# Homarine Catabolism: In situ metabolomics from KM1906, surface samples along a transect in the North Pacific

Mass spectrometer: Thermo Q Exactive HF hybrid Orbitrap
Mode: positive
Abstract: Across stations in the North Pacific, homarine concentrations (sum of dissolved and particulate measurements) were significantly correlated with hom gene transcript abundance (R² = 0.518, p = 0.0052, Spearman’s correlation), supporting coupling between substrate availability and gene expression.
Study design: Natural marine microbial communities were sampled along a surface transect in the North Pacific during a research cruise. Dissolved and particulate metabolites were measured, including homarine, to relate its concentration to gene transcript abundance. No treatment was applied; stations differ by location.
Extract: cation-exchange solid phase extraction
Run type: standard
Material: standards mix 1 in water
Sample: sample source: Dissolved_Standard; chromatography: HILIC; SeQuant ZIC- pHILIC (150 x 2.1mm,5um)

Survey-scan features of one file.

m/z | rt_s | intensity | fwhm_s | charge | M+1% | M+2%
265.004 | 365 | 2.3e5 | 446 | - | - | -
89.108 | 367 | 2.0e5 | 12 | - | - | -
83.061 | 369 | 4.0e6 | 667 | 1 | 5 | -
132.102 | 373 | 2.6e5 | 146 | - | - | -
125.071 | 373 | 2.5e5 | 173 | - | - | -
248.170 | 373 | 1.8e5 | 194 | - | - | -
62.061 | 377 | 3.8e5 | 76 | - | - | -
96.081 | 381 | 4.4e5 | 6 | - | - | -
136.062 | 381 | 2.7e5 | 51 | - | - | -
112.062 | 383 | 1.2e5 | 15 | - | - | -
114.092 | 389 | 4.0e5 | 18 | - | - | -
96.081 | 389 | 3.7e5 | 14 | - | - | -
125.071 | 392 | 2.4e5 | 22 | 1 | 9 | -
266.124 | 392 | 1.4e5 | 52 | - | - | -
128.954 | 394 | 4.6e5 | 29 | - | - | -
62.061 | 399 | 4.6e5 | 25 | - | - | -
276.196 | 405 | 6.5e5 | 1001 | - | - | -
144.102 | 410 | 1.2e7 | 28 | 1 | 7 | -
125.071 | 410 | 2.7e5 | 190 | - | - | -
219.170 | 411 | 1.2e5 | 19 | - | - | -
246.038 | 412 | 1.4e5 | 29 | - | - | -
96.081 | 414 | 3.7e5 | 75 | - | - | -
229.122 | 416 | 4.3e6 | 23 | 1 | 8 | -
185.067 | 416 | 2.0e6 | 24 | - | - | -
242.117 | 416 | 3.0e5 | 20 | - | - | -
245.117 | 416 | 1.8e5 | 22 | - | - | -
390.106 | 416 | 1.5e5 | 20 | - | - | -
77.080 | 417 | 5.7e5 | 5 | - | - | -
102.128 | 417 | 4.0e5 | 21 | - | - | -
287.164 | 417 | 3.6e5 | 17 | - | - | -
104.107 | 418 | 1.9e6 | 24 | - | - | -
572.160 | 418 | 2.7e5 | 15 | - | - | -
185.063 | 418 | 2.3e5 | 24 | - | - | -
207.049 | 418 | 1.6e5 | 29 | - | - | -
272.164 | 418 | 1.3e5 | 21 | - | - | -
389.103 | 419 | 1.4e6 | 18 | - | - | -
151.144 | 419 | 4.9e5 | 14 | 1 | 10 | -
287.127 | 419 | 4.7e5 | 22 | - | - | -
257.153 | 419 | 2.7e5 | 24 | - | - | -
112.062 | 419 | 2.5e5 | 13 | - | - | -
76.076 | 420 | 1.9e7 | 25 | 1 | 3 | -
201.090 | 420 | 1.3e5 | 22 | - | - | -
184.064 | 420 | 3.8e7 | 24 | - | - | -
186.060 | 420 | 1.7e6 | 24 | 1 | 6 | -
114.092 | 420 | 4.0e5 | 33 | - | - | -
225.207 | 420 | 1.5e5 | 130 | - | - | -
105.111 | 420 | 1.3e5 | 23 | - | - | -
391.098 | 420 | 1.1e5 | 16 | - | - | -
206.046 | 421 | 3.2e6 | 30 | - | - | -
186.068 | 421 | 2.8e5 | 25 | - | - | -
405.077 | 421 | 1.2e5 | 18 | - | - | -
417.134 | 422 | 1.8e5 | 26 | 1 | 21 | -
208.042 | 422 | 1.6e5 | 25 | - | - | -
70.066 | 424 | 3.8e5 | 24 | 1 | 5 | -
222.020 | 426 | 4.6e5 | 28 | - | - | -
315.159 | 426 | 3.7e5 | 18 | 1 | 14 | -
75.100 | 426 | 2.3e5 | 145 | - | - | -
244.112 | 427 | 3.0e5 | 24 | - | - | -
116.107 | 427 | 2.5e5 | 148 | - | - | -
148.061 | 427 | 2.4e5 | 30 | - | - | -
388.208 | 433 | 2.0e5 | 25 | - | - | -
88.076 | 434 | 5.5e5 | 12 | - | - | -
111.092 | 435 | 4.8e5 | 82 | - | - | -
89.108 | 436 | 2.3e5 | 183 | - | - | -
171.113 | 438 | 9.4e5 | 263 | - | - | -
104.107 | 438 | 2.8e5 | 5 | - | - | -
146.980 | 438 | 1.7e5 | 190 | - | - | -
277.199 | 438 | 1.5e5 | 386 | - | - | -
102.092 | 439 | 1.5e5 | 259 | - | - | -
162.076 | 439 | 3.8e5 | 20 | - | - | -
114.092 | 440 | 4.7e5 | 76 | - | - | -
86.061 | 440 | 2.1e5 | 137 | - | - | -
92.037 | 441 | 6.5e5 | 8 | - | - | -
88.076 | 443 | 5.4e5 | 104 | - | - | -
141.114 | 443 | 1.3e5 | 133 | - | - | -
137.027 | 445 | 1.3e5 | 20 | - | - | -
76.040 | 445 | 1.2e5 | 23 | - | - | -
200.988 | 447 | 2.5e5 | 21 | - | - | -
145.050 | 447 | 1.3e5 | 26 | - | - | -
119.084 | 448 | 3.9e5 | 21 | - | - | -
162.014 | 448 | 2.4e5 | 22 | - | - | -
272.970 | 448 | 1.5e5 | 28 | - | - | -
190.108 | 448 | 5.8e5 | 167 | 1 | 12 | -
118.087 | 449 | 1.0e8 | 22 | - | - | -
206.127 | 449 | 7.5e5 | 22 | - | - | -
85.029 | 449 | 7.3e5 | 13 | - | - | -
242.015 | 449 | 1.9e5 | 17 | - | - | -
120.091 | 450 | 4.3e5 | 20 | - | - | -
176.140 | 450 | 1.9e5 | 20 | - | - | -
151.061 | 450 | 1.6e5 | 7 | - | - | -
204.123 | 452 | 1.0e8 | 23 | 1 | 10 | -
119.090 | 452 | 5.4e6 | 22 | 1 | 3 | -
204.883 | 452 | 1.2e5 | 19 | - | - | -
87.092 | 453 | 2.2e5 | 101 | - | - | -
132.102 | 455 | 6.3e6 | 49 | - | - | -
85.029 | 455 | 7.9e5 | 10 | - | - | -
144.102 | 455 | 4.4e5 | 10 | - | - | -
176.066 | 455 | 1.5e5 | 11 | - | - | -
294.952 | 455 | 1.3e5 | 81 | - | - | -
86.097 | 456 | 2.2e6 | 24 | 1 | 7 | -
